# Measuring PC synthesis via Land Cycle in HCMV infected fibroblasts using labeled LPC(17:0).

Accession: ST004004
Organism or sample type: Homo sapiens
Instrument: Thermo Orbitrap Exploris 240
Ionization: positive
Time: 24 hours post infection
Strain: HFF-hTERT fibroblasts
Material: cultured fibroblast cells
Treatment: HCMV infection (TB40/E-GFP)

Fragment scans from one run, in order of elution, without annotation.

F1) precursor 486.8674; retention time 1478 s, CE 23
major: 72.0718,202.0776,337.6663,405.4869

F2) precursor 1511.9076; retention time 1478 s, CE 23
major: 202.0782,208.7881,229.0737,251.9207,401.6554,597.3293,861.5185

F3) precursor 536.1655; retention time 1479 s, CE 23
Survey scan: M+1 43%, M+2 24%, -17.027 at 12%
major: 202.0779,203.0824,204.7753,265.1531,267.9636,281.0507,281.2276,299.0608,415.0385,503.1079

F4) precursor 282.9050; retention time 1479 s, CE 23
major: 88.9780,187.0386,190.1249,202.0772,210.1913,244.8268

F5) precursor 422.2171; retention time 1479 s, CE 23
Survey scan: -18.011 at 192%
major: 143.1579,145.8113,202.0774,260.9393

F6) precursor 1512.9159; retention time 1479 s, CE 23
major: 179.1145,202.0781,203.0855,283.6095,373.9195,383.1102,390.6511,484.0020,631.1824

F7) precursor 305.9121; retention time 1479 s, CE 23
major: 102.0692,120.0683,120.8398,202.0783

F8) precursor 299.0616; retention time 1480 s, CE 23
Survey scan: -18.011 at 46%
major: 115.9437,167.8915,192.2239,202.0776,225.1274,262.0682,262.2215,262.7420,296.1906,299.0622

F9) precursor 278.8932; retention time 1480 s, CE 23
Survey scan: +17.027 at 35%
major: 53.3214,58.2395,59.1637,74.3025,75.1240,85.3677,116.7953,149.4233,155.2951,202.0777

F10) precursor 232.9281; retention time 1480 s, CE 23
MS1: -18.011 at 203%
major: 71.9249,202.0776,203.0813

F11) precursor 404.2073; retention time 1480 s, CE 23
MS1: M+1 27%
major: 53.9644,79.0079,149.8718,156.0356,187.9882,187.9989,202.0777,248.7293,266.2126,340.8205

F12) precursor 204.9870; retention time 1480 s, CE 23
major: 47.0361,48.0348,84.9596,88.9782,202.0780,204.9869
minor: 122.1298

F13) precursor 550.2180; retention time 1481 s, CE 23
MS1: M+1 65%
major: 202.0781,242.0586,271.9569,311.2703,453.8812

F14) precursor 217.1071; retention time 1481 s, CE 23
major: 49.9487,101.8734,111.9985,135.1516,155.0697,164.8414,202.0777,203.0827,217.1065

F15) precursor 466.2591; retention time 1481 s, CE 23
major: 65.2930,78.5353,90.9275,104.4061,114.1951,127.4475,145.3768,176.6575,198.3440,202.0782

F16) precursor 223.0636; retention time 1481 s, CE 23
major: 103.0652,202.0774,202.1259,223.0636

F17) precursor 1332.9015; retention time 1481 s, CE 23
major: 156.5504,202.0780,205.6195,268.6808,283.5169,919.5278,1216.0085

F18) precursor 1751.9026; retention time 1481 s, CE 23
major: 202.0779,235.2009,248.9556,255.7908,262.0340,292.1190,444.3678,502.3817,764.2709,764.4852,1096.2654,1157.0227,1225.6404

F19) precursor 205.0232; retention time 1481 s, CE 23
major: 88.9780,90.0662,202.0779,205.0230
minor: 63.0802,83.0942,131.9233,161.7981

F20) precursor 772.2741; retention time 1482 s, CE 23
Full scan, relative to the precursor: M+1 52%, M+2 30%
major: 107.9669,109.8445,156.9763,202.0781,241.8988,295.7924,298.9948,364.3654,460.1018,560.2589,597.4077,597.8098,688.1741,720.4474

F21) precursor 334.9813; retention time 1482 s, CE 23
major: 54.0148,75.9839,192.9638,194.0171,202.0777,203.0843,205.0235

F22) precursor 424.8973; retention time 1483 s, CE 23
major: 55.0645,73.0163,86.9641,97.0732,134.9758,163.9838,202.0777,203.0819,264.0885,336.9285

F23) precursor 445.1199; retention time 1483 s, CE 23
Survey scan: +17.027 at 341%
major: 61.0441,65.0281,202.0777,203.0819,359.0284

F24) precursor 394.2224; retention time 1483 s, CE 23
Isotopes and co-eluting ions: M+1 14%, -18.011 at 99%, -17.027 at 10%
major: 68.0306,109.0559,162.0564,202.0776,203.0820

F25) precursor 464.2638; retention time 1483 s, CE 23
major: 105.1096,144.0872,202.0773,254.2952

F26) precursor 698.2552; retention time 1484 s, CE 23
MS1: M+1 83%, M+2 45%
major: 149.0447,202.0777,219.0167,221.0847,239.0949,255.1417,295.1033,369.1222

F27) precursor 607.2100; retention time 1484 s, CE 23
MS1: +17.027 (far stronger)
major: 86.3752,170.4664,202.0780,342.3610,426.1525

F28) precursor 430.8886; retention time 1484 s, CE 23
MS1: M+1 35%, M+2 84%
major: 50.0461,55.0578,63.0620,85.0348,102.8634,202.0776,220.1767,233.0543,252.9537,318.2765,359.0289,360.0273,361.0270,363.8216,365.2475,380.9503,413.3194

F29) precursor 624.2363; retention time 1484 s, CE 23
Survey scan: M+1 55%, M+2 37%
major: 94.0010,125.1377,202.0775,343.6546,344.2483,419.0028,463.4173,476.2790,488.5381

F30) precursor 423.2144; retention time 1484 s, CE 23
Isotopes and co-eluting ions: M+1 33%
major: 202.0778,423.2147
minor: 59.9878,77.8804,90.8666,202.8484,203.9697,269.7420,275.8415,337.7168,386.1905
